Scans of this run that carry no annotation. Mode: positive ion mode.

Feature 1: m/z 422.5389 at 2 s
(393.9697 31%)
(233.0306 23%)
(223.0540 26%)
(167.0215 54%)
(149.0127 100%)
(131.0007 82%)

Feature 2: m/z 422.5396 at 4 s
(248.9782 15%)
(216.9959 15%)
(167.0211 42%)
(149.0132 100%)
(131.0016 44%)
(112.9909 26%)

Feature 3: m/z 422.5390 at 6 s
(373.9665 15%)
(167.0216 63%)
(149.0111 71%)
(131.0025 100%)
(112.9916 21%)
(98.9750 18%)

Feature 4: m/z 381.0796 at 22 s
(381.0793 25%)
(203.0522 100%)
(202.0593 46%)
(201.0520 77%)
(200.0436 58%)
(192.0463 22%)
(191.0389 21%)
(171.0417 12%)
(156.0364 23%)
(155.0288 16%)

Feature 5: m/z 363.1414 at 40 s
(305.0950 14%)
(304.0927 100%)
(278.1136 42%)
(260.1022 28%)
(232.1077 6%)
(203.0517 11%)
(176.0711 5%)
(150.0549 5%)
(113.0704 5%)
(86.0351 14%)

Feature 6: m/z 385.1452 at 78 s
(385.1468 17%)
(383.1354 4%)
(205.0673 52%)
(204.0548 10%)
(203.0525 100%)
(137.0237 4%)

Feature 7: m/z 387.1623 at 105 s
(387.1637 100%)
(205.0666 26%)
(203.0511 5%)
(190.0541 6%)
(164.9878 6%)
(131.0038 5%)
(107.0526 4%)

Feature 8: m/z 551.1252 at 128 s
(429.0725 14%)
(411.0605 12%)
(405.0714 3%)
(393.0497 4%)
(273.0280 7%)
(249.0284 3%)
(164.0419 10%)
(163.0386 100%)
(145.0268 4%)
(135.0439 5%)

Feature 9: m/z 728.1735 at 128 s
(585.1147 5%)
(551.1248 2%)
(429.0707 3%)
(378.0878 12%)
(377.0845 100%)
(375.1268 9%)
(374.0764 8%)
(355.1017 12%)
(164.0426 8%)
(163.0386 78%)

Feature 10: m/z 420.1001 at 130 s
(411.0586 7%)
(273.0290 13%)
(267.0374 6%)
(250.0524 19%)
(249.0284 8%)
(164.0411 12%)
(163.0385 100%)
(162.0371 15%)
(145.0282 8%)
(135.0447 15%)

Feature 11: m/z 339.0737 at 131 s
(273.0265 42%)
(255.0193 11%)
(237.0240 27%)
(219.0173 13%)
(215.0229 11%)
(163.0387 100%)
(145.0260 12%)
(137.0584 11%)
(135.0419 22%)
(117.0317 11%)

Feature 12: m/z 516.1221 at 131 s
(429.0710 15%)
(411.0556 7%)
(405.0744 5%)
(341.0567 4%)
(273.0271 10%)
(255.0193 4%)
(249.0276 8%)
(164.0413 7%)
(163.0385 100%)
(135.0432 6%)

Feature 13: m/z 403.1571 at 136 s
(403.1576 100%)
(401.1799 4%)
(334.0817 4%)
(333.0805 16%)
(267.0367 4%)
(249.0289 4%)
(163.0387 20%)
(145.0257 4%)

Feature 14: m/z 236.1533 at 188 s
(148.0287 17%)
(131.0688 18%)
(130.9999 13%)
(130.0646 100%)
(130.0172 10%)
(119.0023 10%)
(112.0286 16%)
(99.0213 11%)
(93.0205 23%)
(84.0140 11%)

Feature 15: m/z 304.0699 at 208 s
(285.0396 37%)
(261.0327 29%)
(257.0450 46%)
(243.0166 53%)
(229.0487 85%)
(225.0042 37%)
(201.0550 27%)
(153.0174 87%)
(137.0220 46%)
(107.0494 100%)

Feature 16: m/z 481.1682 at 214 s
(481.1672 33%)
(318.0710 19%)
(317.0655 100%)
(302.0401 5%)
(145.0496 2%)
(135.1165 2%)
(127.0392 2%)
(85.0289 2%)

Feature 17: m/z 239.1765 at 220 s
(221.1058 100%)
(219.0901 23%)
(207.0895 43%)
(203.0946 56%)
(193.0742 94%)
(189.0796 23%)
(185.0843 22%)
(175.0634 61%)
(157.0529 25%)
(120.0623 40%)

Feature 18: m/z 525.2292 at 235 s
(525.2300 100%)
(432.1567 2%)
(393.1932 2%)
(271.0958 2%)
(229.1818 3%)
(211.1666 2%)
(193.1577 2%)
(177.1627 2%)
(135.1161 2%)
(123.1168 2%)

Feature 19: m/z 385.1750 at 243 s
(385.1758 100%)
(255.1150 14%)
(216.1260 14%)
(205.0663 32%)
(204.0568 10%)
(203.1096 7%)
(203.0521 97%)
(202.1060 35%)
(145.0487 13%)
(123.1151 15%)

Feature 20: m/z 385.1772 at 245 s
(385.1753 9%)
(228.1233 7%)
(216.1239 9%)
(205.0685 46%)
(204.0540 11%)
(203.0526 100%)
(202.1048 15%)
(145.0511 15%)
(143.0899 7%)
(123.1160 8%)

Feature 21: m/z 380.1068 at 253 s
(203.0522 90%)
(201.0536 32%)
(200.0439 100%)
(192.0460 11%)
(191.0383 30%)
(170.0339 12%)
(164.0346 11%)
(161.0282 12%)
(156.0352 13%)
(155.0286 27%)

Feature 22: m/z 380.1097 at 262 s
(203.0519 73%)
(202.0576 19%)
(201.0526 39%)
(200.0441 100%)
(192.0457 14%)
(191.0397 28%)
(171.0401 12%)
(164.0350 16%)
(156.0372 15%)
(155.0293 20%)

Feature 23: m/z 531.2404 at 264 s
(531.2417 100%)
(475.1745 2%)
(399.2037 5%)
(335.1030 2%)
(275.1528 1%)
(216.2764 1%)
(158.9956 1%)
(101.0583 1%)

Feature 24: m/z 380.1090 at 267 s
(209.0484 10%)
(203.0518 63%)
(202.0592 15%)
(201.0512 39%)
(200.0443 100%)
(192.0459 12%)
(191.0399 31%)
(164.0317 14%)
(155.0276 13%)
(145.0496 9%)

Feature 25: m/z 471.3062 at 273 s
(471.3060 24%)
(371.2173 22%)
(324.2144 21%)
(290.0733 13%)
(209.0488 15%)
(202.1055 18%)
(201.0494 13%)
(200.0443 100%)
(191.0383 27%)
(123.1164 10%)

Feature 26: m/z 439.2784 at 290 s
(439.2778 100%)
(281.0530 5%)
(275.0179 2%)
(257.0524 9%)
(239.0424 13%)
(237.0253 2%)
(221.0313 3%)
(189.0043 2%)
(170.9990 2%)
(158.9955 2%)

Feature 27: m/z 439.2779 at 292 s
(439.2769 100%)
(403.1099 3%)
(281.0526 6%)
(275.0192 3%)
(257.0544 12%)
(239.0430 29%)
(221.0317 6%)
(200.0411 3%)
(189.0085 5%)
(158.9976 3%)

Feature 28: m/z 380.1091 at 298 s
(203.0522 100%)
(202.0579 19%)
(201.0522 57%)
(200.0441 98%)
(192.0453 17%)
(191.0396 37%)
(170.0350 14%)
(164.0329 14%)
(156.0360 18%)
(155.0291 23%)

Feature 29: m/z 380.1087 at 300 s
(203.0522 84%)
(202.0593 21%)
(201.0511 62%)
(200.0442 100%)
(192.0466 17%)
(191.0392 34%)
(170.0328 14%)
(164.0342 11%)
(156.0366 18%)
(155.0285 30%)

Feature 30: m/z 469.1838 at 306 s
(469.1840 43%)
(319.1146 6%)
(290.0753 12%)
(209.0479 13%)
(201.0498 11%)
(200.0447 100%)
(191.0390 17%)
(155.0280 7%)
(134.0679 6%)
(133.0650 33%)

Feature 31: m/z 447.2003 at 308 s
(281.0609 7%)
(257.0542 7%)
(239.0421 14%)
(221.0326 8%)
(207.0149 7%)
(200.0436 7%)
(189.0052 13%)
(177.0077 8%)
(134.0680 12%)
(133.0643 100%)

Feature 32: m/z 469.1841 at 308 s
(290.0771 8%)
(219.0151 4%)
(209.0484 17%)
(201.0499 11%)
(200.0444 100%)
(192.0438 7%)
(191.0384 17%)
(170.0343 5%)
(161.0292 5%)
(155.0289 7%)

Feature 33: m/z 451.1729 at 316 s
(451.1717 100%)
(272.9818 11%)
(272.0671 13%)
(239.0412 10%)
(209.0495 9%)
(200.0437 43%)
(191.0386 12%)
(189.0086 10%)
(155.0307 9%)
(127.0377 11%)

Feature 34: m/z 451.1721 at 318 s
(451.1733 100%)
(281.0732 7%)
(279.0396 10%)
(272.0668 8%)
(201.0498 8%)
(200.0440 37%)
(191.0380 15%)
(145.0495 9%)
(134.0686 12%)
(133.0656 30%)

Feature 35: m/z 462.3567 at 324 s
(462.3573 43%)
(362.2719 30%)
(282.0775 32%)
(281.0678 49%)
(219.0166 27%)
(209.0495 29%)
(201.0524 38%)
(200.0438 100%)
(192.0462 39%)
(191.0377 59%)

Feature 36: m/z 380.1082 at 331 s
(203.0523 87%)
(202.0585 12%)
(201.0513 52%)
(200.0440 100%)
(191.0387 31%)
(170.0325 16%)
(164.0328 12%)
(161.0290 10%)
(156.0372 12%)
(155.0288 20%)

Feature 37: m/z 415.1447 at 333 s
(263.0427 13%)
(259.0830 16%)
(258.0777 16%)
(257.0537 11%)
(239.0437 24%)
(233.0623 16%)
(221.0339 20%)
(203.0238 9%)
(134.0697 13%)
(133.0644 100%)

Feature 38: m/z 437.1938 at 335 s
(437.1944 100%)
(281.0531 26%)
(257.0537 34%)
(239.0431 64%)
(221.0327 18%)
(219.0162 18%)
(189.0079 23%)
(177.0065 19%)
(170.9963 15%)
(158.9961 14%)

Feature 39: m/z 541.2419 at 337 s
(362.0959 24%)
(361.1782 14%)
(281.0695 46%)
(279.0410 15%)
(249.0200 10%)
(209.0515 14%)
(202.0579 29%)
(201.0511 62%)
(200.0439 100%)
(191.0384 26%)

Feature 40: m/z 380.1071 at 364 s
(203.0519 100%)
(202.0589 15%)
(201.0512 51%)
(200.0439 88%)
(192.0453 13%)
(191.0373 31%)
(170.0341 12%)
(164.0334 10%)
(156.0364 19%)
(155.0283 25%)

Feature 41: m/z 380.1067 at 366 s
(209.0477 13%)
(203.0517 100%)
(202.0581 12%)
(201.0511 47%)
(200.0436 90%)
(192.0459 16%)
(191.0384 30%)
(164.0338 13%)
(156.0357 14%)
(155.0277 25%)

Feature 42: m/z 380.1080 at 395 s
(209.0480 16%)
(203.0523 100%)
(202.0593 15%)
(201.0515 54%)
(200.0437 100%)
(192.0465 23%)
(191.0385 35%)
(165.0415 11%)
(155.0280 24%)
(146.0251 11%)

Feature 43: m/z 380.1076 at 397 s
(203.0525 100%)
(202.0585 11%)
(201.0509 45%)
(200.0442 85%)
(192.0471 18%)
(191.0393 32%)
(164.0334 11%)
(161.0287 10%)
(156.0361 16%)
(155.0275 21%)

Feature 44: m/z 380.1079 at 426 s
(203.0520 81%)
(202.0595 15%)
(201.0504 38%)
(200.0441 100%)
(192.0447 13%)
(191.0394 36%)
(164.0345 9%)
(161.0290 11%)
(156.0359 13%)
(155.0283 20%)

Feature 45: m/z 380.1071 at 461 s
(209.0498 11%)
(203.0520 100%)
(202.0574 10%)
(201.0525 33%)
(200.0442 83%)
(192.0458 9%)
(191.0384 30%)
(182.0334 11%)
(170.0340 10%)
(155.0281 23%)

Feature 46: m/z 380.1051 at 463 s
(209.0469 13%)
(203.0512 100%)
(202.0582 10%)
(201.0510 42%)
(200.0441 97%)
(192.0463 15%)
(191.0383 23%)
(170.0344 12%)
(156.0348 9%)
(155.0283 13%)

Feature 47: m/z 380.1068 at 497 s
(205.0714 5%)
(203.0519 100%)
(201.0533 18%)
(200.0438 49%)
(191.0379 14%)
(182.0339 6%)
(171.0442 4%)
(164.0314 4%)
(156.0380 9%)
(155.0276 13%)

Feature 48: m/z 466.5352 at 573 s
(466.5346 100%)
(242.2831 5%)
(203.0542 7%)

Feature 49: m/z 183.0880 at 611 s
(138.0635 6%)
(127.9756 8%)
(126.9668 16%)
(118.9683 6%)
(117.9795 18%)
(116.9721 100%)
(110.0725 5%)

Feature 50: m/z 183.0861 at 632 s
(140.0806 5%)
(138.0546 4%)
(126.9672 12%)
(117.9792 17%)
(116.9712 100%)
(102.9528 5%)
(57.9376 4%)

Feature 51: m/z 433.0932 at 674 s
(366.1086 16%)
(365.1046 100%)
(311.2949 5%)
(252.9651 6%)
(204.0548 5%)
(203.0512 53%)
(193.0072 5%)
(185.0401 17%)
(184.9790 53%)
(158.9641 7%)

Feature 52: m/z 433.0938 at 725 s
(367.1059 4%)
(366.1134 8%)
(365.1065 100%)
(365.0630 6%)
(311.2917 3%)
(203.0525 50%)
(185.0416 15%)
(184.9804 17%)
(158.9640 7%)
(90.9764 5%)

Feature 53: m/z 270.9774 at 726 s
(231.1274 5%)
(230.1390 14%)
(205.0661 17%)
(203.0528 5%)
(136.0029 7%)
(135.0019 100%)
(132.9870 11%)
(107.0561 5%)
(104.9916 12%)

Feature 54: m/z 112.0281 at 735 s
(108.9577 66%)
(107.0137 57%)
(101.9490 88%)
(99.9482 68%)
(97.0092 96%)
(93.0204 85%)
(90.9494 53%)
(72.9376 94%)
(59.9335 68%)
(57.9390 100%)

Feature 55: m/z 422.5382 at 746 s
(415.9658 25%)
(351.9640 23%)
(291.9362 27%)
(203.9178 23%)
(167.0197 88%)
(149.0106 100%)
(131.0011 77%)

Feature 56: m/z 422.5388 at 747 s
(331.9515 14%)
(247.9074 17%)
(224.9346 18%)
(167.0215 53%)
(149.0114 100%)
(131.0016 75%)
(119.0046 14%)

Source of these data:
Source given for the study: food metagenome
MS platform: maXis
Sample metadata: latitude and longitude as deposited: 33.07 N, 116.59 W; extract: methanol; method: C18 reverse phase, positive ESI, maXis Impact HD; time: day 2 of fermentation; material: supernatant from fermenting juice; strain: apple variety Fuji
Project: GFOP - Food - Plate1-26;28
Accession: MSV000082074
